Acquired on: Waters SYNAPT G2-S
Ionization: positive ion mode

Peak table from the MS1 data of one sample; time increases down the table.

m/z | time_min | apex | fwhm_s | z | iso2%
909.214 | 8.81 | 3.9e2 | 10 | - | -
427.060 | 8.81 | 6.6e2 | 7 | - | -
238.019 | 8.81 | 6.5e2 | 5 | - | -
981.235 | 8.81 | 5.2e2 | 2 | - | -
980.240 | 8.81 | 3.8e2 | 1 | - | -
192.070 | 8.82 | 3.9e2 | 3 | - | -
230.099 | 8.83 | 5.8e2 | 3 | - | -
252.029 | 8.83 | 4.5e2 | 3 | - | -
317.078 | 8.83 | 4.0e2 | 3 | - | -
687.170 | 8.83 | 3.8e2 | 4 | 1 | -
511.069 | 8.84 | 6.1e2 | 8 | - | -
908.218 | 8.84 | 6.0e2 | 3 | - | -
106.979 | 8.84 | 3.8e2 | 1 | - | -
834.191 | 8.85 | 5.0e2 | 3 | 1 | -
447.112 | 8.85 | 5.0e2 | 4 | 1 | -
429.108 | 8.85 | 5.2e2 | 4 | - | -
364.176 | 8.85 | 4.5e2 | 11 | - | -
982.238 | 8.85 | 4.3e2 | 7 | - | -
486.479 | 8.85 | 4.1e2 | 4 | - | -
982.226 | 8.86 | 3.7e2 | 4 | - | -
139.999 | 8.86 | 4.8e2 | 11 | - | -
118.001 | 8.86 | 4.6e2 | 4 | - | -
511.073 | 8.86 | 3.8e2 | 3 | - | -
113.106 | 8.86 | 5.3e2 | 1 | - | -
79.054 | 8.86 | 4.9e2 | 3 | - | -
134.025 | 8.86 | 4.4e2 | 7 | - | -
117.998 | 8.86 | 4.2e2 | 2 | - | -
338.162 | 8.87 | 4.3e2 | 5 | - | -
455.100 | 8.87 | 7.8e2 | 11 | - | -
686.167 | 8.87 | 7.4e2 | 3 | - | -
334.326 | 8.88 | 5.2e2 | 3 | - | -
239.016 | 8.89 | 4.0e2 | 2 | - | -
367.223 | 8.89 | 4.0e2 | 11 | - | -
217.044 | 8.89 | 7.5e2 | 3 | - | -
427.069 | 8.89 | 5.6e2 | 2 | - | -
394.990 | 8.89 | 3.9e2 | 4 | - | -
761.189 | 8.90 | 4.2e2 | 4 | - | -
906.222 | 8.90 | 5.5e2 | 3 | 1 | 54
300.232 | 8.90 | 4.5e2 | 6 | - | -
81.070 | 8.91 | 7.3e2 | 11 | - | -
239.012 | 8.91 | 4.4e2 | 5 | - | -
833.201 | 8.91 | 8.1e2 | 7 | - | -
305.290 | 8.91 | 4.1e2 | 6 | - | -
759.197 | 8.91 | 4.7e2 | 6 | - | -
253.024 | 8.91 | 3.8e2 | 2 | - | -
471.073 | 8.92 | 4.0e2 | 10 | - | -
760.178 | 8.98 | 4.8e2 | 6 | - | -
511.075 | 8.98 | 4.1e2 | 5 | - | -
298.166 | 8.98 | 3.9e2 | 6 | - | -
536.141 | 8.99 | 4.7e2 | 6 | - | -
834.208 | 8.99 | 5.4e2 | 6 | 1 | -
445.074 | 8.99 | 4.9e2 | 7 | - | -
147.044 | 9.00 | 7.0e2 | 5 | - | -
907.205 | 9.00 | 4.6e2 | 5 | 1 | -
319.320 | 9.00 | 3.9e2 | 10 | - | -
237.061 | 9.01 | 3.7e2 | 2 | - | -
350.102 | 9.02 | 5.0e2 | 12 | - | -
908.218 | 9.02 | 6.2e2 | 10 | - | -
447.113 | 9.02 | 5.0e2 | 5 | - | -
337.086 | 9.03 | 7.7e2 | 1 | 1 | -
255.027 | 9.03 | 5.9e2 | 4 | - | -
176.069 | 9.03 | 5.0e2 | 6 | - | -
527.042 | 9.03 | 3.8e2 | 7 | - | -
161.048 | 9.03 | 4.8e2 | 3 | - | -
409.050 | 9.03 | 4.1e2 | 1 | - | -
418.051 | 9.03 | 4.1e2 | 2 | - | -
612.156 | 9.03 | 3.8e2 | 2 | - | -
686.170 | 9.04 | 8.2e2 | 15 | - | -
341.209 | 9.06 | 6.7e2 | 15 | - | -
334.329 | 9.06 | 4.6e2 | 2 | - | -
980.233 | 9.07 | 5.8e2 | 4 | - | -
364.176 | 9.07 | 5.4e2 | 14 | - | -
178.054 | 9.08 | 3.9e2 | 3 | - | -
253.025 | 9.08 | 4.8e2 | 7 | - | -
907.206 | 9.08 | 4.7e2 | 2 | - | -
341.207 | 9.08 | 3.9e2 | 4 | - | -
269.109 | 9.08 | 6.7e2 | 2 | - | -
295.123 | 9.08 | 5.5e2 | 9 | - | -
982.229 | 9.08 | 4.5e2 | 13 | - | -
280.111 | 9.08 | 4.2e2 | 10 | - | -
376.951 | 9.08 | 4.1e2 | 8 | 1 | -
280.113 | 9.12 | 4.6e2 | 3 | - | -
251.016 | 9.13 | 4.2e2 | 4 | - | -
908.211 | 9.13 | 5.8e2 | 3 | - | -
435.059 | 9.13 | 4.1e2 | 4 | - | -
284.321 | 9.14 | 3.8e2 | 4 | - | -
341.210 | 9.14 | 6.6e2 | 2 | - | -
324.185 | 9.14 | 8.7e2 | 2 | - | -
238.018 | 9.14 | 5.1e2 | 2 | - | -
269.106 | 9.14 | 4.3e2 | 4 | - | -
252.027 | 9.14 | 3.9e2 | 7 | - | -
113.106 | 9.15 | 4.4e2 | 7 | - | -
136.007 | 9.15 | 3.9e2 | 5 | - | -
486.482 | 9.15 | 6.4e2 | 1 | - | -
173.172 | 9.15 | 4.9e2 | 1 | - | -
832.194 | 9.15 | 7.5e2 | 4 | - | -
981.231 | 9.15 | 4.2e2 | 3 | - | -
178.055 | 9.16 | 4.9e2 | 2 | - | -
150.024 | 9.16 | 3.8e2 | 4 | - | -
907.218 | 9.16 | 6.0e2 | 4 | - | -
